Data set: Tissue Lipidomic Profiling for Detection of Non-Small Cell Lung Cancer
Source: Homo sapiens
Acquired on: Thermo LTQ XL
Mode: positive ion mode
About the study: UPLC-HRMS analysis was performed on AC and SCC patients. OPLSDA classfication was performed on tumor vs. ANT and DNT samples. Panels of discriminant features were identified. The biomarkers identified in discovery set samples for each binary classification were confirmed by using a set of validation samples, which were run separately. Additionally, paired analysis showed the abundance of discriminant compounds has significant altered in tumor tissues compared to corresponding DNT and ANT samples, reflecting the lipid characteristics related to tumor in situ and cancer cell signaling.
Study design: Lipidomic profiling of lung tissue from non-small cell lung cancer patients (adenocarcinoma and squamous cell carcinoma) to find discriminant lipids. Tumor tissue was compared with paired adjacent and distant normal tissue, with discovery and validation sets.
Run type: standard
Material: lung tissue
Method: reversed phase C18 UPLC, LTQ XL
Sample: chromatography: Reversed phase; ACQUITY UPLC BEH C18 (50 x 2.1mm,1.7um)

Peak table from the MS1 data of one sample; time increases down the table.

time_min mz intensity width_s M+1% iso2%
15.97 1230.0515 2.4e3 14 - -
15.97 60.4507 1.8e3 17 - -
15.98 88.1111 4.6e3 6 - -
15.98 205.0730 3.8e3 15 - -
15.98 429.3901 3.4e3 9 - -
15.98 330.3388 3.1e3 11 - -
15.98 158.1170 3.0e3 11 - -
15.98 133.1042 2.6e3 20 - -
15.98 413.2680 2.5e3 10 - -
15.98 412.3744 2.1e3 15 - -
15.98 422.3007 2.0e3 13 - -
15.98 332.9949 1.8e3 10 - -
16.00 301.1428 3.0e3 9 - -
16.00 244.1913 1.8e3 7 - -
16.00 84.0873 1.2e3 7 - -
16.02 436.3441 1.2e4 16 - -
16.02 74.0955 7.6e3 10 - -
16.02 218.1396 3.1e3 8 - -
16.02 196.1529 2.7e3 36 - -
16.02 110.0588 2.5e3 8 - -
16.02 158.9646 2.1e3 8 - -
16.03 241.8022 2.3e3 8 - -
16.03 141.1010 2.3e3 34 - -
16.03 306.2413 1.7e3 19 - -
16.05 88.0747 2.6e4 7 - -
16.05 130.1585 3.3e3 6 - -
16.05 383.3975 2.5e3 37 - -
16.05 90.0905 2.5e3 8 - -
16.05 166.1061 2.5e3 12 - -
16.05 283.4444 1.8e3 20 - -
16.05 177.1270 1.3e3 7 - -
16.07 231.1149 3.4e3 6 - -
16.07 300.1989 2.1e3 15 - -
16.07 177.1009 2.0e3 7 - -
16.07 58.0642 1.9e3 17 - -
16.07 101.0701 1.9e3 9 - -
16.07 68.7795 1.7e3 12 - -
16.07 290.2669 1.4e3 8 - -
16.08 96.0466 7.6e3 9 - -
16.08 201.1106 2.7e3 12 - -
16.08 431.4140 2.3e3 26 - -
16.08 336.3236 2.1e3 7 - -
16.08 174.9370 2.0e3 10 - -
16.10 524.6344 2.2e3 14 - -
16.10 194.1162 2.1e3 6 - -
16.10 53.9971 1.7e3 11 - -
16.10 144.0800 1.2e3 11 - -
16.12 199.2566 6.7e3 14 - -
16.12 338.3271 4.5e3 5 - -
16.12 139.0489 2.3e3 11 - -
16.13 171.1487 3.6e4 4 - -
16.13 384.3358 6.7e3 9 - -
16.13 199.2587 4.2e3 13 - -
16.13 279.1702 1.6e3 7 - -
16.15 619.0050 3.2e3 19 - -
16.15 212.1501 3.2e3 18 - -
16.15 315.8211 2.2e3 19 - -
16.15 60.4507 1.9e3 16 - -
16.15 69.6357 1.4e3 14 - -
16.17 151.0953 1.5e4 66 - -
16.17 197.3443 1.0e4 10 - -
16.17 228.1968 4.6e3 11 - -
16.17 186.0442 4.2e3 58 - -
16.17 121.1119 2.4e3 25 - -
16.17 122.0799 2.3e3 33 - -
16.17 139.0490 1.9e3 15 - -
16.17 106.9493 1.7e3 6 - -
16.17 158.0798 1.4e3 8 - -
16.18 72.0798 7.3e3 15 - -
16.18 121.1170 7.0e3 16 - -
16.18 83.0457 4.8e3 18 - -
16.18 206.0876 2.9e3 34 - -
16.18 239.1471 2.8e3 51 - -
16.18 279.1647 2.4e3 12 - -
16.18 302.3031 2.2e3 20 - -
16.18 197.4252 2.1e3 20 - -
16.18 350.2677 2.1e3 14 - -
16.18 283.6384 2.0e3 18 - -
16.18 522.5926 1.6e3 5 - -
16.20 199.2533 6.5e3 10 - -
16.20 177.0342 3.7e3 12 - -
16.20 88.5577 2.7e3 5 - -
16.20 370.2933 2.1e3 9 - -
16.20 135.0024 2.0e3 11 - -
16.20 320.9686 1.8e3 9 - -
16.20 283.8330 1.7e3 19 - -
16.20 163.1315 1.5e3 18 - -
16.22 59.0482 5.4e4 4 - -
16.22 374.3462 4.7e3 14 - -
16.22 158.9642 4.4e3 9 - -
16.22 195.1232 4.1e3 18 - -
16.22 332.1465 2.5e3 31 - -
16.22 197.2642 2.5e3 20 - -
16.22 84.0834 2.4e3 8 - -
16.22 302.1427 2.2e3 18 - -
16.23 120.0434 2.7e4 50 - -
16.23 384.3386 6.1e3 12 - -
16.23 163.1225 2.8e3 21 - -
16.23 241.8005 2.2e3 19 - -
16.25 90.9757 5.0e4 23 - -
16.25 152.0709 5.1e3 8 - -
16.25 149.0226 3.7e3 24 - -
16.25 102.0934 3.1e3 18 - -
16.25 338.3219 2.7e3 15 - -
16.25 524.7918 2.1e3 11 - -
16.25 143.0805 1.5e3 19 - -
16.27 358.3692 4.2e3 35 - -
16.27 188.1267 2.7e3 21 - -
16.27 301.1430 2.7e3 9 - -
16.28 121.1281 3.3e3 13 - -
16.28 413.2681 3.1e3 6 - -
16.28 197.1284 2.7e3 10 - -
16.28 86.0589 2.0e3 13 - -
16.28 121.1332 1.9e3 16 - -
16.28 191.0530 1.9e3 25 - -
16.30 324.2187 8.8e3 11 - -
16.30 429.8666 4.2e3 19 - -
16.30 329.2889 3.8e3 46 - -
16.30 196.1165 2.4e3 23 - -
16.30 174.1111 2.4e3 25 - -
16.30 123.1254 2.3e3 17 - -
16.30 194.1165 1.8e3 9 - -
16.30 281.1635 1.8e3 11 - -
16.30 152.9463 1.8e3 7 - -
16.30 306.2407 1.6e3 7 - -
16.32 59.0482 5.7e4 6 - -
16.32 1229.9437 2.8e3 6 - -
16.32 437.3476 2.6e3 10 - -
16.32 123.0549 2.6e3 6 - -
16.32 130.0860 2.5e3 4 - -
16.32 1142.2507 2.0e3 25 - -
16.33 252.1599 1.7e3 13 - -
16.33 53.5486 1.7e3 12 - -
16.33 154.7560 1.2e3 5 - -
16.35 197.3463 9.7e3 12 - -
16.35 460.2656 2.3e3 12 - -
16.35 60.4516 1.5e3 10 - -
16.37 84.0785 1.3e4 12 - -
16.37 796.9827 4.5e3 9 - -
16.37 279.1651 3.7e3 16 - -
16.37 429.4170 3.3e3 6 - -
16.37 244.1914 2.2e3 11 - -
16.37 434.3211 1.7e3 9 - -
16.38 429.8763 4.2e3 6 - -
16.38 360.3599 3.0e3 39 - -
16.38 65.0182 2.0e3 8 - -
16.38 210.1322 1.5e3 9 - -
16.38 201.0070 1.5e3 8 - -
16.40 205.0865 7.1e3 5 - -
16.40 96.0436 2.7e3 7 - -
16.40 88.5565 2.4e3 58 - -
16.40 282.2800 2.3e3 8 - -
16.40 300.1997 2.1e3 9 - -
16.40 120.0391 1.7e3 19 - -
16.42 619.0220 3.8e3 7 - -
16.42 113.1061 3.3e3 30 - -
16.42 301.1417 2.9e3 4 - -
16.42 187.1267 2.7e3 8 - -
16.42 393.2885 2.7e3 37 - -
16.42 193.9722 2.5e3 13 - -
16.42 97.0387 2.2e3 8 - -
16.42 189.0961 1.6e3 9 - -
16.42 83.0735 1.6e3 10 - -
16.43 197.3389 1.1e4 8 - -
16.43 199.2471 7.4e3 9 - -
16.43 168.1236 4.7e3 27 - -
16.43 237.0921 3.8e3 27 - -
16.43 401.3708 2.3e3 52 - -
16.43 157.1322 2.2e3 6 - -
16.43 121.1093 1.8e3 16 - -
16.43 218.2100 1.4e3 10 - -
16.45 146.0800 3.1e3 23 - -
16.45 110.0589 3.0e3 14 - -
16.45 180.0794 2.5e3 34 - -
16.45 197.4196 1.9e3 5 - -
16.45 220.9332 1.9e3 12 - -
16.45 96.9207 1.8e3 11 - -
16.45 318.3019 1.8e3 8 - -
16.45 201.1104 1.6e3 7 - -
16.45 60.4532 1.6e3 7 - -
16.47 429.3905 3.3e3 42 - -
16.47 197.2585 2.2e3 5 - -
16.47 69.6357 2.1e3 7 - -
16.47 88.5551 1.9e3 7 - -
16.47 153.0726 1.4e3 15 - -
16.48 256.1763 3.4e3 9 - -
16.48 132.0020 3.3e3 69 - -
16.48 177.0343 2.4e3 8 - -
16.48 284.2930 2.1e3 16 - -
16.48 192.1370 1.5e3 14 - -
16.50 115.1218 2.8e3 29 - -
16.50 86.0589 2.8e3 21 - -
16.50 792.7057 2.5e3 13 - -
16.50 306.2404 2.1e3 9 - -
16.50 62.0672 2.1e3 10 - -
16.52 436.3440 1.0e4 26 - -
16.52 80.0235 1.9e3 17 - -
16.52 174.9368 1.5e3 8 - -
16.53 619.0644 3.2e3 10 - -
16.53 680.4770 2.3e3 38 - -
